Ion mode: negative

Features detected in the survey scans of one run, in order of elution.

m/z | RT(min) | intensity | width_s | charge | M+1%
418.905 | 35.36 | 1.5e3 | 92 | - | -
819.275 | 35.36 | 1.4e3 | 15 | - | -
539.214 | 35.40 | 4.4e3 | 13 | - | -
551.272 | 35.40 | 1.4e3 | 15 | - | -
901.244 | 35.44 | 5.5e3 | 13 | 1 | 47
162.954 | 35.44 | 2.9e3 | 50 | - | -
671.293 | 35.48 | 3.5e3 | 13 | 1 | 37
735.310 | 35.48 | 1.3e3 | 16 | - | -
669.242 | 35.53 | 3.5e3 | 16 | 1 | 30
740.816 | 35.53 | 1.6e3 | 16 | - | -
933.474 | 35.57 | 3.8e3 | 13 | 1 | 53
499.183 | 35.57 | 2.4e3 | 13 | - | -
592.052 | 35.62 | 2.0e3 | 880 | - | -
723.290 | 35.67 | 8.7e3 | 17 | 1 | 37
568.073 | 35.67 | 4.9e3 | 1025 | - | -
460.914 | 35.67 | 3.0e3 | 119 | - | -
438.932 | 35.67 | 2.7e3 | 227 | - | -
174.052 | 35.67 | 1.3e3 | 77 | - | -
1057.453 | 35.71 | 4.2e3 | 13 | 1 | 43
991.480 | 35.71 | 1.3e3 | 11 | - | -
527.251 | 35.76 | 1.5e3 | 24 | - | -
921.271 | 35.80 | 1.3e4 | 14 | 1 | 43
1095.528 | 35.80 | 7.7e3 | 24 | 1 | 46
1093.511 | 35.80 | 3.5e3 | 11 | - | -
278.918 | 35.85 | 1.4e3 | 117 | - | -
1163.519 | 35.85 | 1.3e3 | 19 | - | -
753.301 | 35.89 | 1.2e4 | 16 | 1 | 39
416.090 | 35.89 | 9.2e3 | 133 | - | -
1108.559 | 35.89 | 1.8e3 | 16 | - | -
1049.521 | 35.89 | 1.6e3 | 21 | 1 | 61
695.279 | 35.89 | 1.5e3 | 11 | - | -
775.284 | 35.89 | 1.3e3 | 34 | - | -
1206.560 | 35.98 | 2.4e3 | 11 | - | -
705.268 | 35.98 | 1.4e3 | 13 | - | -
1097.531 | 35.98 | 1.4e3 | 24 | - | -
783.238 | 36.02 | 6.7e3 | 16 | 1 | 35
661.309 | 36.07 | 4.7e3 | 15 | 1 | 40
349.106 | 36.07 | 4.3e3 | 979 | - | -
462.911 | 36.07 | 3.6e3 | 127 | - | -
615.303 | 36.07 | 1.5e3 | 13 | - | -
1210.137 | 36.11 | 3.1e3 | 13 | 3 | 113
350.917 | 36.11 | 2.8e3 | 130 | - | -
1359.645 | 36.11 | 2.2e3 | 10 | - | -
310.931 | 36.15 | 1.5e3 | 119 | - | -
221.963 | 36.19 | 1.8e3 | 226 | - | -
316.948 | 36.19 | 1.5e3 | 105 | - | -
455.193 | 36.24 | 1.3e4 | 17 | 1 | 20
411.203 | 36.24 | 8.2e3 | 20 | 1 | 21
1202.526 | 36.24 | 5.9e3 | 14 | 1 | 59
675.163 | 36.24 | 3.0e3 | 17 | - | -
591.168 | 36.24 | 1.4e3 | 14 | - | -
523.180 | 36.27 | 4.5e3 | 22 | 1 | 25
1124.507 | 36.27 | 2.8e3 | 12 | - | -
1444.178 | 36.27 | 2.3e3 | 7 | 1 | 101
1400.862 | 36.27 | 2.2e3 | 12 | 3 | 193
174.956 | 36.27 | 2.1e3 | 56 | - | -
567.271 | 36.27 | 1.7e3 | 14 | - | -
677.159 | 36.27 | 1.5e3 | 24 | - | -
329.699 | 36.27 | 1.5e3 | 123 | - | -
1362.847 | 36.31 | 1.2e4 | 12 | 3 | 217
943.318 | 36.31 | 5.8e3 | 981 | - | -
1385.853 | 36.31 | 5.0e3 | 12 | 3 | 134
1436.183 | 36.31 | 3.1e3 | 12 | 3 | 159
1174.531 | 36.31 | 2.9e3 | 14 | 1 | 73
491.214 | 36.31 | 2.7e3 | 11 | - | -
1444.842 | 36.31 | 2.6e3 | 9 | - | -
1394.196 | 36.31 | 2.6e3 | 7 | - | -
1370.517 | 36.31 | 2.3e3 | 9 | 1 | 66
1378.192 | 36.31 | 2.1e3 | 12 | 3 | 238
1444.511 | 36.31 | 2.1e3 | 12 | - | -
442.926 | 36.31 | 2.0e3 | 97 | - | -
1374.850 | 36.31 | 1.7e3 | 11 | 3 | 209
501.198 | 36.31 | 1.4e3 | 19 | - | -
1390.506 | 36.31 | 1.4e3 | 11 | 1 | 69
1074.515 | 36.35 | 4.9e3 | 14 | 1 | 46
162.954 | 36.35 | 3.5e3 | 32 | - | -
590.055 | 36.35 | 2.8e3 | 903 | - | -
464.908 | 36.35 | 2.0e3 | 119 | - | -
1165.531 | 36.35 | 1.7e3 | 17 | - | -
322.123 | 36.35 | 1.5e3 | 117 | - | -
1097.542 | 36.39 | 9.8e3 | 17 | 1 | 60
1095.527 | 36.39 | 7.1e3 | 14 | 1 | 51
697.214 | 36.39 | 2.9e3 | 881 | - | -
863.359 | 36.39 | 2.1e3 | 13 | - | -
1051.536 | 36.39 | 1.6e3 | 17 | - | -
288.947 | 36.42 | 8.3e3 | 983 | - | -
766.309 | 36.42 | 5.4e3 | 13 | 2 | 72
547.183 | 36.42 | 4.1e3 | 19 | 1 | 28
709.313 | 36.42 | 2.9e3 | 10 | 2 | 63
819.297 | 36.42 | 2.6e3 | 10 | 2 | 65
727.301 | 36.42 | 1.7e3 | 13 | - | -
659.287 | 36.47 | 1.0e4 | 13 | 2 | 63
1227.571 | 36.47 | 7.8e3 | 13 | 1 | 61
1373.631 | 36.47 | 5.7e3 | 10 | 1 | 66
686.310 | 36.47 | 4.2e3 | 10 | 2 | 60
570.070 | 36.47 | 3.4e3 | 878 | - | -
222.956 | 36.47 | 2.8e3 | 93 | - | -
356.934 | 36.47 | 2.5e3 | 128 | - | -
693.280 | 36.47 | 1.6e3 | 24 | - | -
753.227 | 36.51 | 1.2e4 | 16 | 1 | 38
